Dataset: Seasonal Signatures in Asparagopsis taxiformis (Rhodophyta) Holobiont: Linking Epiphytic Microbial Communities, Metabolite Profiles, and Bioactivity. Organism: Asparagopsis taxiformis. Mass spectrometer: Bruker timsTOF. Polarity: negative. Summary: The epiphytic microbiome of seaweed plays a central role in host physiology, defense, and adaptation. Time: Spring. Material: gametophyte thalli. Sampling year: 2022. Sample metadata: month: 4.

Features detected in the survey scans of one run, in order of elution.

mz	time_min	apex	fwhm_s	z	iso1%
334.973	6.08	1.8e3	6	-	-
367.249	6.08	1.6e3	30	-	-
371.281	6.08	1.6e3	10	-	-
618.666	6.11	5.8e3	8	-	-
620.664	6.11	4.4e3	8	-	-
103.004	6.11	4.0e3	8	-	-
616.668	6.11	3.3e3	6	-	-
331.192	6.11	2.7e3	83	-	-
383.244	6.11	2.7e3	13	-	-
183.139	6.11	2.4e3	10	-	-
347.187	6.11	1.2e3	11	-	-
211.170	6.13	4.8e3	6	-	-
378.922	6.13	3.9e3	9	-	-
377.106	6.13	1.9e3	5	-	-
373.201	6.13	1.4e3	5	-	-
382.918	6.15	3.8e3	9	-	-
299.164	6.15	2.3e3	6	-	-
209.155	6.15	2.3e3	12	-	-
347.223	6.15	1.6e3	10	-	-
257.176	6.17	5.8e3	6	-	-
194.082	6.17	3.4e3	10	-	-
127.040	6.17	2.2e3	5	-	-
117.929	6.19	4.9e3	266	-	-
265.181	6.19	3.9e3	15	-	-
253.181	6.19	1.7e3	30	-	-
276.800	6.19	1.3e3	14	-	-
323.187	6.21	3.2e3	10	-	-
413.173	6.21	2.1e3	5	-	-
473.195	6.21	1.8e3	5	-	-
197.074	6.21	1.5e3	5	-	-
325.239	6.21	1.2e3	10	-	-
206.155	6.23	5.4e3	7	-	-
295.192	6.23	3.5e3	22	-	-
341.234	6.23	2.8e3	18	-	-
114.934	6.23	2.5e3	240	-	-
441.250	6.23	2.3e3	7	-	-
429.286	6.23	2.0e3	5	-	-
165.129	6.23	1.8e3	5	-	-
381.228	6.25	1.6e3	24	-	-
365.164	6.25	1.4e3	9	-	-
292.192	6.27	5.1e3	6	-	-
352.213	6.27	3.7e3	5	-	-
353.150	6.27	2.2e3	8	-	-
118.927	6.27	1.3e3	16	-	-
249.150	6.31	4.7e3	8	-	-
696.578	6.33	5.2e3	7	-	-
700.573	6.33	4.0e3	7	-	-
430.800	6.33	2.9e3	5	-	-
694.580	6.33	2.7e3	5	-	-
380.764	6.33	2.1e3	6	-	-
239.060	6.35	5.5e3	7	-	-
664.708	6.35	4.3e3	7	-	-
666.706	6.35	3.5e3	7	-	-
662.710	6.35	2.3e3	6	-	-
343.194	6.35	1.5e3	7	-	-
347.224	6.35	1.3e3	13	-	-
377.231	6.39	2.5e3	10	-	-
336.226	6.39	1.7e3	27	-	-
383.244	6.39	1.4e3	7	-	-
529.057	6.41	3.1e3	7	-	-
257.176	6.41	2.6e3	7	-	-
527.060	6.41	2.3e3	5	-	-
241.182	6.43	3.5e3	8	-	-
303.174	6.43	3.2e3	9	-	-
327.255	6.43	2.8e3	9	-	-
421.224	6.43	1.7e3	6	-	-
349.239	6.43	1.5e3	49	-	-
243.197	6.45	5.7e3	8	-	-
314.242	6.45	4.2e3	14	-	-
473.327	6.45	3.7e3	5	-	-
327.174	6.45	2.9e3	10	-	-
223.134	6.47	2.2e3	5	-	-
338.238	6.47	1.8e3	13	-	-
255.233	6.47	1.5e3	33	-	-
655.302	6.49	2.4e3	4	-	-
483.380	6.49	2.3e3	5	-	-
329.234	6.49	1.8e3	24	-	-
669.317	6.52	3.7e3	7	-	-
395.208	6.52	3.6e3	7	-	-
357.207	6.52	2.5e3	12	-	-
271.192	6.52	1.8e3	9	-	-
100.986	6.52	1.3e3	26	-	-
211.170	6.56	2.1e3	8	-	-
345.210	6.56	2.0e3	12	-	-
197.155	6.56	1.9e3	7	-	-
423.239	6.56	1.5e3	14	-	-
321.220	6.58	6.0e3	6	-	-
437.218	6.58	1.7e3	5	-	-
118.927	6.58	1.5e3	11	-	-
325.239	6.60	3.6e3	20	-	-
376.750	6.60	3.1e3	7	-	-
367.249	6.60	2.0e3	19	-	-
425.254	6.60	1.7e3	8	-	-
339.195	6.60	1.3e3	8	-	-
284.224	6.63	3.8e3	5	-	-
145.051	6.63	3.2e3	5	-	-
475.270	6.63	1.5e3	17	-	-
307.156	6.63	1.2e3	9	-	-
265.108	6.65	5.0e3	7	-	-
343.249	6.65	4.4e3	8	-	-
